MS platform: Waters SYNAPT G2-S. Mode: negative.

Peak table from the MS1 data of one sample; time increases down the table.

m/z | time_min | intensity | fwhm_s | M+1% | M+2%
233.974 | 11.82 | 1.4e2 | 32 | - | -
642.762 | 11.87 | 7.7e2 | 234 | - | -
837.689 | 11.87 | 7.1e2 | 33 | - | -
424.825 | 11.87 | 4.0e2 | 165 | - | -
718.689 | 11.87 | 3.4e2 | 98 | - | -
326.186 | 11.87 | 2.6e2 | 28 | - | -
827.651 | 11.87 | 2.5e2 | 37 | - | -
696.774 | 11.87 | 2.2e2 | 73 | - | -
308.959 | 11.87 | 2.0e2 | 37 | - | -
351.220 | 11.93 | 5.0e2 | 52 | - | -
606.724 | 11.93 | 3.5e2 | 80 | - | -
130.958 | 11.93 | 3.4e2 | 121 | - | -
180.923 | 11.93 | 2.2e2 | 37 | - | -
354.843 | 12.01 | 4.8e2 | 32 | - | -
604.871 | 12.01 | 3.1e2 | 64 | - | -
544.825 | 12.01 | 2.7e2 | 53 | - | -
135.895 | 12.01 | 1.9e2 | 28 | - | -
738.754 | 12.07 | 1.0e3 | 57 | - | -
534.783 | 12.07 | 5.3e2 | 45 | - | -
769.701 | 12.07 | 4.0e2 | 130 | - | -
174.934 | 12.07 | 3.2e2 | 88 | - | -
117.929 | 12.07 | 2.4e2 | 85 | - | -
151.013 | 12.07 | 2.3e2 | 60 | - | -
165.041 | 12.07 | 1.6e2 | 32 | - | -
828.654 | 12.15 | 6.3e2 | 170 | - | -
350.893 | 12.21 | 9.3e2 | 133 | - | -
786.672 | 12.21 | 5.2e2 | 130 | - | -
548.770 | 12.21 | 4.7e2 | 60 | - | -
428.837 | 12.21 | 4.2e2 | 232 | - | -
382.842 | 12.21 | 3.3e2 | 113 | - | -
788.677 | 12.21 | 3.0e2 | 60 | - | -
672.763 | 12.21 | 2.2e2 | 101 | - | -
776.646 | 12.21 | 2.1e2 | 68 | - | -
700.711 | 12.29 | 1.0e3 | 145 | - | -
602.775 | 12.29 | 9.8e2 | 85 | - | -
846.628 | 12.29 | 3.9e2 | 60 | - | -
756.722 | 12.29 | 3.5e2 | 101 | - | -
187.098 | 12.29 | 3.3e2 | 162 | - | -
834.676 | 12.29 | 2.9e2 | 48 | - | -
485.871 | 12.29 | 2.9e2 | 33 | - | -
762.672 | 12.29 | 2.5e2 | 44 | - | -
294.181 | 12.29 | 1.9e2 | 37 | - | -
409.311 | 12.35 | 7.7e2 | 77 | - | -
213.015 | 12.35 | 5.1e2 | 100 | - | -
632.724 | 12.35 | 3.7e2 | 65 | - | -
464.791 | 12.35 | 2.5e2 | 25 | - | -
450.828 | 12.40 | 6.7e2 | 93 | - | -
601.780 | 12.40 | 4.5e2 | 45 | - | -
522.761 | 12.40 | 4.0e2 | 190 | - | -
818.695 | 12.40 | 3.6e2 | 93 | - | -
524.759 | 12.40 | 2.7e2 | 57 | - | -
380.842 | 12.48 | 1.1e3 | 77 | - | -
812.687 | 12.48 | 5.1e2 | 28 | - | -
438.800 | 12.48 | 4.7e2 | 105 | - | -
772.699 | 12.48 | 4.3e2 | 50 | - | -
186.918 | 12.48 | 3.1e2 | 117 | - | -
198.945 | 12.48 | 2.8e2 | 53 | - | -
811.684 | 12.48 | 2.6e2 | 48 | - | -
426.833 | 12.48 | 2.2e2 | 33 | - | -
839.728 | 12.48 | 1.8e2 | 28 | - | -
620.752 | 12.48 | 1.6e2 | 45 | - | -
282.906 | 12.54 | 7.4e2 | 90 | - | -
212.921 | 12.54 | 6.0e2 | 68 | - | -
676.707 | 12.54 | 5.8e2 | 175 | - | -
422.827 | 12.54 | 5.8e2 | 215 | - | -
842.633 | 12.54 | 5.0e2 | 70 | - | -
702.709 | 12.54 | 4.9e2 | 62 | - | -
746.693 | 12.54 | 4.1e2 | 72 | - | -
740.749 | 12.54 | 3.7e2 | 57 | - | -
798.706 | 12.54 | 3.3e2 | 57 | - | -
396.890 | 12.54 | 2.9e2 | 45 | - | -
637.815 | 12.54 | 2.6e2 | 20 | - | -
491.357 | 12.54 | 2.6e2 | 100 | - | -
664.743 | 12.54 | 2.2e2 | 41 | - | -
770.699 | 12.62 | 1.0e3 | 110 | - | -
726.723 | 12.62 | 8.6e2 | 113 | - | -
534.789 | 12.62 | 7.7e2 | 113 | - | -
508.785 | 12.62 | 7.2e2 | 41 | - | -
828.661 | 12.62 | 5.6e2 | 68 | - | -
138.020 | 12.62 | 4.7e2 | 157 | - | -
632.714 | 12.62 | 3.2e2 | 33 | - | -
807.742 | 12.62 | 2.9e2 | 52 | - | -
142.944 | 12.62 | 2.5e2 | 113 | - | -
179.055 | 12.62 | 2.2e2 | 73 | - | -
564.803 | 12.62 | 1.6e2 | 28 | - | -
518.815 | 12.68 | 1.1e3 | 190 | - | -
686.737 | 12.68 | 9.8e2 | 162 | - | -
548.756 | 12.68 | 5.6e2 | 145 | - | -
220.954 | 12.68 | 4.4e2 | 219 | - | -
356.838 | 12.68 | 3.8e2 | 162 | - | -
191.020 | 12.68 | 3.3e2 | 57 | - | -
608.720 | 12.68 | 3.1e2 | 88 | - | -
690.682 | 12.68 | 3.1e2 | 150 | - | -
838.685 | 12.76 | 1.2e3 | 65 | - | -
784.672 | 12.76 | 8.8e2 | 158 | 18 | -
824.709 | 12.76 | 4.5e2 | 57 | - | -
832.671 | 12.76 | 4.0e2 | 48 | - | -
433.860 | 12.76 | 4.0e2 | 93 | - | -
213.038 | 12.76 | 3.6e2 | 65 | - | -
135.894 | 12.76 | 3.0e2 | 41 | - | -
